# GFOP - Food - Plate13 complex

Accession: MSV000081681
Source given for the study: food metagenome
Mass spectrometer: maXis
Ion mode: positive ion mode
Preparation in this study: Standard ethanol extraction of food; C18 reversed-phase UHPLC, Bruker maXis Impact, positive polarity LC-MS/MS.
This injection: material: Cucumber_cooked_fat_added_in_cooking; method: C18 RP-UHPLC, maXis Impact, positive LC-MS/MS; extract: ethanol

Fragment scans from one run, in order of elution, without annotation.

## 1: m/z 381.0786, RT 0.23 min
[381.079,999], [205.065,78], [203.053,694]

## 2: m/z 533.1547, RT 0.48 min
[427.075,177], [399.083,79], [362.096,374], [321.049,245], [291.036,83], [282.077,81], [281.070,999], [279.038,424], [273.062,53], [272.067,630], [263.056,157], [261.026,207], [219.019,140], [209.048,173], [200.044,653], [192.042,54], [191.038,465], [189.008,105], [182.033,78], [161.027,89], [145.051,110], [127.036,69]

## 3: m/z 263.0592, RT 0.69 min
[255.039,692], [237.027,996], [219.016,360], [213.028,78], [210.036,69], [209.032,909], [201.029,97], [193.002,131], [192.025,75], [191.023,832], [189.052,51], [183.016,698], [173.013,333], [165.007,810], [163.031,94], [155.030,57], [146.996,999], [145.019,96], [128.986,530], [128.025,69], [119.003,146], [100.991,407]

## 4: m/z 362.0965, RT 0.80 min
[279.038,64], [261.025,75], [243.015,64], [207.021,69], [203.051,999], [200.042,73], [191.038,171], [189.008,121], [185.043,207], [163.058,118], [146.050,60], [145.051,368], [127.038,445], [115.039,90], [109.031,60], [99.046,64], [85.027,137]

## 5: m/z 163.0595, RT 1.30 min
[156.059,56], [155.060,207], [145.083,242], [145.063,55], [144.080,999], [143.073,353], [142.068,55], [128.054,66], [118.066,70], [117.067,187], [116.061,58], [115.054,182]

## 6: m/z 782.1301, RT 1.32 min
[623.032,41], [622.031,181], [365.105,69], [162.112,36], [161.108,305], [145.085,121], [144.080,999]

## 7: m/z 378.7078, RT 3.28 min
[377.148,283], [359.137,39], [263.141,95], [244.089,133], [243.088,999], [234.124,45], [221.105,31], [216.078,156], [200.083,64], [198.070,35], [172.087,176], [166.061,70], [129.102,133], [120.081,51], [110.072,174], [84.081,64], [70.067,39]

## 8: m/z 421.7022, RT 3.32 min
[365.105,101], [264.135,72], [260.161,48], [243.138,76], [242.150,138], [197.131,80], [181.099,225], [181.056,66], [137.079,107], [136.076,999], [132.094,51]

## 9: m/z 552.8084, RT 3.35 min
[449.281,39], [419.267,51], [245.131,160], [244.130,999], [227.103,48], [211.143,99], [209.130,85], [183.150,73], [181.134,82], [179.121,39], [147.078,252], [130.050,81], [70.068,41]

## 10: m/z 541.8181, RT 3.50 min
[531.302,51], [530.299,127], [512.286,73], [303.130,46], [245.132,123], [244.130,999], [227.104,111], [216.136,167], [216.098,197], [197.131,34], [188.105,34], [148.081,35], [147.077,444], [130.050,108], [129.102,72], [105.066,48], [70.066,43]

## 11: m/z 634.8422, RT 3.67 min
[633.150,999], [619.354,40], [591.359,38], [456.300,44], [349.098,31], [348.103,179], [347.098,914], [347.046,35], [329.088,41], [309.039,41], [308.035,65], [246.146,61], [244.132,37], [227.117,40], [213.162,69], [185.166,135], [185.042,38], [143.118,57], [136.078,94], [133.063,206], [86.097,68]

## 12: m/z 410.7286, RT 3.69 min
[387.228,46], [369.215,64], [300.194,64], [286.109,56], [270.144,48], [257.077,68], [227.178,39], [217.082,113], [216.100,134], [201.124,176], [199.072,65], [188.110,68], [187.110,326], [183.115,77], [173.130,160], [160.117,46], [159.114,999], [114.091,45], [106.051,138], [101.072,38], [86.098,165], [84.046,81]

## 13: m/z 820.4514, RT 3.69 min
[820.450,739], [634.350,194], [587.344,236], [569.336,144], [521.261,223], [500.313,264], [483.305,156], [482.303,579], [472.317,159], [434.230,160], [388.231,156], [387.228,539], [370.221,211], [369.217,999], [321.144,247], [300.195,445], [296.199,138], [234.110,230], [216.100,379], [201.124,224], [187.109,509], [159.114,283]

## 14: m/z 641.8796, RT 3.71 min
[245.134,120], [244.131,999], [227.104,64], [216.099,37], [201.124,66], [173.130,122], [147.078,199], [130.051,36], [129.103,31]

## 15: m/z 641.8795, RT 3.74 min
[503.254,32], [245.135,115], [244.131,999], [227.105,69], [216.135,39], [216.100,41], [201.125,80], [173.130,145], [147.078,228], [130.051,50], [129.104,40], [70.068,31]

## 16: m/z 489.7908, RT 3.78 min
[480.293,57], [440.257,119], [427.246,111], [426.241,339], [424.224,146], [409.231,55], [408.228,245], [399.246,65], [398.245,208], [396.228,55], [327.171,160], [245.134,167], [244.131,999], [227.105,143], [198.128,67], [183.150,77], [169.135,81], [147.078,695], [130.051,155], [129.104,427], [84.083,62], [70.067,176]

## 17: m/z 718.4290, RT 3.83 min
[612.849,114], [612.354,139], [525.330,81], [524.322,173], [514.788,98], [514.283,199], [504.255,147], [425.260,98], [365.110,73], [354.220,104], [341.185,142], [310.216,119], [245.132,95], [244.131,999], [227.107,89], [226.121,127], [213.160,111], [197.129,196], [185.168,171], [169.135,243], [147.077,113], [70.068,73]

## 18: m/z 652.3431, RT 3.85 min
[652.344,241], [539.257,54], [443.206,35], [442.202,123], [374.212,127], [280.139,175], [279.136,999], [261.125,129], [233.130,121], [212.149,41], [211.146,318], [183.151,231], [136.077,199], [70.067,62]

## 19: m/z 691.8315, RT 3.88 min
[601.802,50], [592.298,72], [591.298,135], [519.768,74], [408.215,53], [407.204,87], [406.202,63], [392.198,51], [379.220,62], [345.151,258], [278.117,84], [251.126,69], [250.120,137], [244.141,60], [233.095,53], [228.136,59], [227.115,111], [182.083,104], [165.057,115], [137.081,73], [136.077,999], [86.099,141]

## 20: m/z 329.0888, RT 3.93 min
[329.086,999], [258.067,55], [257.065,715], [149.059,143]

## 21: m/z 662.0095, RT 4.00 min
[624.322,136], [622.041,181], [526.282,101], [485.746,126], [485.249,171], [397.172,180], [395.234,156], [380.678,120], [380.178,215], [363.182,183], [342.188,193], [341.187,999], [302.153,88], [296.164,196], [278.155,203], [269.111,227], [245.135,84], [244.133,863], [230.117,101], [195.114,87], [147.076,150], [120.082,280]

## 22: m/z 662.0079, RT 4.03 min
[631.283,117], [623.821,102], [622.040,244], [566.343,148], [485.747,140], [485.247,164], [397.171,307], [395.243,179], [380.177,165], [365.115,103], [363.182,95], [342.190,219], [341.186,999], [296.165,183], [278.153,156], [269.112,253], [245.124,92], [244.131,793], [230.120,144], [147.078,269], [120.082,255], [101.073,103]

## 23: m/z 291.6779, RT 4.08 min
[276.186,41], [270.197,48], [259.160,76], [254.173,65], [253.169,348], [211.147,66], [194.118,110], [185.106,84], [166.087,77], [158.094,39], [121.086,116], [120.083,999], [115.087,39], [112.088,82], [103.057,75], [86.098,51], [70.073,44]

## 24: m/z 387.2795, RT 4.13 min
[206.137,106], [205.134,999], [178.123,184]

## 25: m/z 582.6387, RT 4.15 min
[526.251,146], [498.272,127], [395.211,153], [377.200,161], [371.694,142], [326.172,110], [320.168,120], [266.162,183], [264.144,117], [263.142,999], [261.129,112], [245.130,109], [226.157,241], [217.138,110], [197.129,158], [169.135,278], [166.088,172], [155.095,113], [129.104,251], [120.084,123], [110.073,533], [70.069,184]

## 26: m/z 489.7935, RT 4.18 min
[454.253,96], [453.254,299], [437.221,83], [425.258,170], [408.227,63], [341.170,204], [340.166,971], [327.216,111], [326.211,630], [312.173,89], [243.111,170], [230.160,172], [229.157,999], [227.127,119], [226.122,621], [200.141,63], [198.126,153], [174.136,65], [173.131,555], [115.089,89], [86.098,116], [70.068,138]

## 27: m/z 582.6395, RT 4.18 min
[526.254,191], [395.213,241], [389.226,139], [377.199,150], [372.193,125], [371.695,145], [340.164,119], [326.213,129], [326.176,139], [266.165,202], [264.149,244], [263.143,999], [248.154,137], [245.132,121], [226.160,411], [197.131,115], [169.136,382], [166.088,119], [136.077,124], [129.105,248], [110.073,281], [70.068,117]

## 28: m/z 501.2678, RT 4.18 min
[408.199,99], [401.221,84], [400.726,95], [399.210,99], [365.224,112], [337.227,213], [301.195,88], [261.125,173], [252.138,132], [245.134,114], [233.132,133], [231.120,168], [230.117,999], [217.135,119], [213.090,201], [183.151,200], [173.131,319], [155.084,367], [136.078,200], [133.062,89], [120.081,142], [70.068,179]

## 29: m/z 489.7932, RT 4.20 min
[454.257,75], [453.254,307], [437.223,81], [425.259,173], [341.170,182], [340.167,838], [327.217,115], [326.214,578], [323.141,60], [312.174,80], [243.112,98], [230.160,124], [229.158,999], [227.124,114], [226.122,701], [201.125,69], [198.126,159], [174.135,67], [173.132,590], [115.088,103], [86.099,128], [70.068,137]

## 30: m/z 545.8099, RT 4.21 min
[473.250,142], [461.258,123], [460.755,236], [450.278,150], [445.252,100], [374.175,103], [351.207,367], [338.694,189], [326.175,500], [245.133,398], [227.106,779], [218.139,183], [217.135,999], [204.138,264], [199.110,212], [171.115,119], [147.115,111], [143.120,307], [141.105,98], [129.104,122], [120.081,212], [70.067,191]

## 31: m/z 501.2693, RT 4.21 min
[447.245,134], [400.725,229], [365.224,195], [340.170,128], [337.230,317], [326.212,183], [302.159,133], [261.127,282], [245.134,177], [233.132,157], [230.117,999], [229.156,198], [226.122,145], [217.136,167], [213.090,233], [183.153,237], [173.131,629], [155.082,465], [136.076,216], [133.062,150], [120.082,146], [70.068,380]

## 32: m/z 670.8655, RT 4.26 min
[635.345,255], [634.341,702], [537.289,122], [521.272,116], [502.286,171], [480.264,94], [474.291,80], [439.737,91], [365.225,90], [337.229,179], [317.674,84], [301.200,82], [300.198,565], [270.124,380], [245.131,137], [235.149,93], [217.137,231], [202.128,89], [201.126,999], [173.131,630], [136.078,238], [110.074,101]

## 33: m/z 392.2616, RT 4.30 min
[245.189,73], [234.170,45], [233.169,210], [121.086,73], [120.083,999], [86.098,151]

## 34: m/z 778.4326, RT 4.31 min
[778.434,389], [769.449,203], [730.395,87], [633.368,72], [617.308,76], [569.350,71], [568.849,133], [568.347,167], [422.184,137], [421.180,463], [310.220,105], [293.138,166], [292.135,999], [275.107,184], [264.139,110], [258.112,155], [197.131,222], [181.101,466], [169.136,234], [137.082,75], [136.078,816], [116.073,76]

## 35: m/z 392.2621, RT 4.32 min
[245.191,69], [234.176,45], [233.168,182], [203.055,40], [132.103,43], [121.087,60], [120.084,999], [86.100,175]

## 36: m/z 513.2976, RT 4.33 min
[486.279,99], [473.304,138], [472.300,166], [456.281,164], [455.276,386], [427.279,176], [358.219,141], [343.190,188], [342.191,578], [246.121,168], [245.120,999], [217.138,224], [214.146,85], [209.094,75], [199.147,116], [195.118,151], [181.101,112], [171.152,320], [126.058,111], [120.083,264], [101.073,93], [70.068,209]

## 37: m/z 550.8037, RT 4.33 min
[399.214,169], [365.225,245], [360.196,45], [338.237,93], [337.229,423], [302.154,72], [263.144,89], [252.139,181], [245.128,162], [240.173,62], [235.150,185], [231.119,129], [230.118,999], [218.139,59], [217.137,175], [213.091,190], [183.153,151], [155.085,225], [136.078,233], [133.063,122], [72.085,46], [70.067,61]

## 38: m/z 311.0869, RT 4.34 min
[311.087,235], [245.108,110], [230.084,45], [218.028,90], [173.061,69], [157.083,68], [156.080,999], [156.014,359], [155.071,80], [154.065,100], [141.056,33], [127.053,41], [108.046,276], [92.052,122]

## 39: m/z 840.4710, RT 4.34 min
[840.471,121], [816.450,80], [734.893,43], [734.387,73], [733.893,92], [653.354,51], [652.861,105], [652.357,212], [530.797,56], [530.294,52], [376.230,78], [333.070,45], [263.143,82], [261.129,59], [245.134,225], [244.134,999], [217.139,145], [214.167,42], [213.163,324], [185.169,222], [147.081,103], [136.078,266]

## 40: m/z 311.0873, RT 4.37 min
[311.087,175], [245.108,111], [230.084,44], [218.027,83], [173.061,80], [157.082,68], [156.080,999], [156.014,393], [155.071,78], [154.064,112], [141.056,45], [127.052,39], [108.047,384], [92.052,193]

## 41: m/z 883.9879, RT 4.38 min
[883.988,180], [816.458,76], [734.394,77], [733.891,89], [652.859,79], [652.358,101], [560.320,43], [530.290,47], [463.265,84], [435.272,49], [408.201,40], [301.202,109], [300.198,526], [255.177,51], [245.135,171], [244.134,999], [217.138,80], [202.131,53], [201.127,519], [173.132,172], [147.079,105], [136.077,105]

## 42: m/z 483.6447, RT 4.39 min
[450.312,56], [407.768,95], [394.277,136], [393.775,155], [377.262,62], [363.213,57], [339.209,145], [249.164,56], [247.150,66], [211.149,93], [200.143,114], [197.169,142], [183.153,245], [137.080,94], [136.079,999], [132.104,177], [129.104,326], [119.051,80], [101.073,78], [86.099,145], [84.083,173], [84.047,105]

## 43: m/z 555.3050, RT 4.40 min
[522.328,44], [374.251,66], [296.175,78], [295.170,402], [262.170,108], [261.164,638], [259.155,31], [246.120,42], [245.118,280], [234.173,172], [233.169,999], [227.182,70], [217.137,35], [199.185,86], [182.085,221], [165.058,30], [136.076,61], [121.088,63], [120.083,582], [86.099,270]

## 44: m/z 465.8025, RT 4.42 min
[462.296,216], [461.296,719], [433.300,147], [421.291,236], [324.229,124], [308.204,250], [260.166,213], [252.158,145], [251.156,950], [224.164,168], [223.159,999], [219.116,198], [211.148,821], [191.121,546], [183.152,772], [178.137,350], [147.079,906], [130.052,909], [120.083,521], [110.074,561], [86.099,416], [70.068,137]

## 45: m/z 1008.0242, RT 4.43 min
[1008.024,999], [951.981,31], [951.482,38], [950.980,34], [905.974,61], [905.477,45], [845.932,42], [845.431,32], [800.413,29], [546.284,54], [535.334,75], [507.341,40], [422.249,39], [416.246,88], [415.243,456], [326.195,32], [325.193,125], [318.186,52], [212.106,102], [211.148,213], [205.101,32], [183.153,154]

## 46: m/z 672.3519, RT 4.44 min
[389.226,81], [377.177,77], [376.177,160], [326.174,74], [264.146,87], [263.144,999], [245.131,120], [229.103,89], [226.158,190], [217.136,158], [212.107,84], [205.101,170], [189.078,76], [188.075,321], [183.151,122], [181.101,105], [166.088,91], [159.094,94], [146.062,77], [129.107,93], [120.084,102], [70.066,73]

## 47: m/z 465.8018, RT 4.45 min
[464.197,354], [463.194,999], [462.301,52], [461.298,184], [448.168,49], [433.313,42], [421.288,42], [319.220,45], [308.200,61], [260.166,50], [252.159,49], [251.154,281], [224.161,67], [223.158,321], [211.148,263], [183.153,256], [178.138,120], [147.080,275], [138.069,43], [130.051,275], [110.074,274], [86.098,74]

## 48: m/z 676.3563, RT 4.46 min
[676.354,73], [601.321,59], [585.350,68], [489.249,56], [389.225,93], [376.177,159], [327.183,48], [326.176,67], [264.148,201], [263.145,999], [245.132,91], [229.104,81], [226.160,228], [217.137,163], [209.095,81], [201.111,78], [197.133,85], [181.098,55], [166.089,97], [120.086,147], [104.058,89], [70.067,46]

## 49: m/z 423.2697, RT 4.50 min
[365.112,119], [341.261,215], [339.210,544], [324.233,184], [306.227,151], [264.142,158], [247.117,89], [242.153,122], [228.176,130], [214.157,82], [212.150,118], [211.149,735], [183.153,847], [137.081,115], [136.078,999], [132.107,249], [120.083,120], [119.051,92], [101.073,121], [86.099,369], [72.082,103], [70.070,92]

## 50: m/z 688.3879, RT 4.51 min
[573.324,98], [568.845,83], [568.349,178], [551.301,63], [550.296,117], [438.215,129], [437.212,611], [410.260,80], [410.219,113], [409.217,484], [393.236,59], [367.240,56], [339.144,126], [338.143,642], [310.218,71], [302.156,60], [197.133,265], [170.139,128], [169.136,999], [155.085,148], [116.073,266], [70.067,77]

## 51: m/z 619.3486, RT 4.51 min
[558.028,228], [540.018,639], [478.001,287], [476.005,133], [460.759,164], [455.997,121], [450.280,170], [393.976,153], [351.211,258], [326.177,351], [247.148,678], [245.133,188], [230.118,143], [227.107,382], [220.158,179], [219.154,999], [217.138,351], [213.166,150], [204.138,131], [185.168,149], [169.100,134], [120.083,803]

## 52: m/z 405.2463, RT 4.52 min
[322.194,178], [314.682,89], [313.161,131], [305.169,97], [288.207,102], [270.199,166], [259.160,154], [254.176,95], [253.172,569], [211.144,90], [200.143,400], [183.138,123], [183.117,262], [166.089,287], [155.121,261], [141.105,303], [138.092,91], [120.083,999], [115.089,85], [113.110,182], [112.089,187], [86.099,269]

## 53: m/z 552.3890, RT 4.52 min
[552.387,191], [342.245,83], [324.236,107], [255.179,34], [231.164,36], [230.161,158], [229.159,999], [212.148,61], [211.149,499], [184.159,59], [183.152,309], [86.099,74]

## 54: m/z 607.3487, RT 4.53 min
[594.335,55], [408.202,43], [399.211,59], [366.228,51], [365.225,191], [338.233,53], [337.231,231], [261.129,59], [252.138,100], [245.133,99], [240.175,44], [231.121,123], [230.118,999], [217.137,124], [213.164,154], [213.092,136], [185.169,168], [183.153,138], [155.084,138], [136.078,188], [133.063,70], [70.068,94]

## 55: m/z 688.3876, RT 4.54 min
[573.331,106], [568.847,118], [568.348,156], [550.297,107], [438.218,87], [437.211,668], [414.714,88], [410.260,109], [410.224,140], [409.220,412], [393.240,71], [379.196,60], [339.145,99], [338.142,610], [241.087,77], [197.134,244], [170.140,74], [169.137,999], [155.085,80], [120.083,85], [116.072,219], [70.068,102]

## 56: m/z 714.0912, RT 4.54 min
[678.402,128], [677.902,301], [677.397,405], [621.857,151], [621.355,308], [620.860,384], [560.342,107], [556.830,125], [363.206,109], [315.152,234], [298.128,223], [242.154,122], [231.174,277], [230.117,283], [204.120,140], [200.143,333], [159.095,984], [136.076,252], [130.068,255], [129.105,999], [101.073,221], [86.099,121]

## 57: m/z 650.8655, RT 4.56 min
[609.354,105], [595.342,46], [594.338,131], [399.212,69], [366.230,52], [365.227,231], [338.234,59], [337.231,280], [300.199,203], [252.138,80], [245.132,61], [231.121,119], [230.118,999], [217.139,64], [213.091,126], [202.131,51], [201.127,344], [183.153,110], [173.131,191], [155.085,92], [136.078,53], [70.067,51]

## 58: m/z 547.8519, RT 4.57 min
[432.767,152], [418.773,104], [410.270,108], [376.725,453], [376.225,999], [362.728,208], [362.226,254], [353.237,144], [339.207,202], [328.200,134], [327.701,214], [314.205,178], [313.700,590], [249.161,95], [240.161,251], [231.176,151], [211.149,87], [183.152,204], [169.140,135], [136.075,145], [86.098,244], [70.069,129]

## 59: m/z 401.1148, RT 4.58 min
[377.220,60], [376.207,244], [364.243,277], [329.091,69], [319.221,68], [279.155,142], [261.141,115], [252.158,183], [251.155,999], [234.126,232], [233.149,123], [230.162,103], [229.160,314], [224.160,73], [223.160,442], [211.148,68], [206.137,84], [183.155,89], [166.066,266], [110.073,277], [86.100,80], [70.069,129]

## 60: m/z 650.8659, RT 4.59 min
[609.353,84], [594.338,112], [581.360,52], [399.212,67], [365.226,205], [338.233,57], [337.231,297], [301.200,50], [300.198,241], [252.138,98], [245.135,64], [240.175,52], [231.121,130], [230.118,999], [217.137,82], [213.092,151], [201.127,392], [183.154,116], [173.132,227], [155.085,123], [136.078,72], [133.063,66]

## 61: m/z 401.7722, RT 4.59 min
[376.206,252], [365.244,88], [364.243,352], [346.231,41], [279.148,82], [261.140,85], [252.160,125], [251.155,999], [234.127,243], [233.143,78], [229.160,329], [224.166,47], [223.160,393], [211.148,87], [183.153,68], [178.137,124], [167.069,43], [166.065,280], [138.068,70], [110.074,335], [86.099,79], [70.068,102]

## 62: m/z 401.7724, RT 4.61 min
[377.213,56], [376.206,214], [365.245,81], [364.242,337], [279.151,106], [261.141,149], [252.158,96], [251.155,999], [234.129,292], [233.145,110], [230.163,54], [229.160,343], [223.160,337], [211.148,76], [183.154,94], [178.138,158], [167.068,44], [166.065,344], [138.069,69], [110.074,353], [86.099,50], [70.068,189]

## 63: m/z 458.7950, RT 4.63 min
[433.269,52], [374.226,103], [366.203,270], [365.201,999], [348.179,124], [347.194,384], [346.233,50], [337.202,53], [279.155,80], [262.164,47], [262.146,47], [251.154,164], [233.145,92], [230.164,168], [229.160,790], [223.160,209], [200.141,66], [183.153,112], [111.076,50], [110.075,455], [86.097,47], [70.068,142]
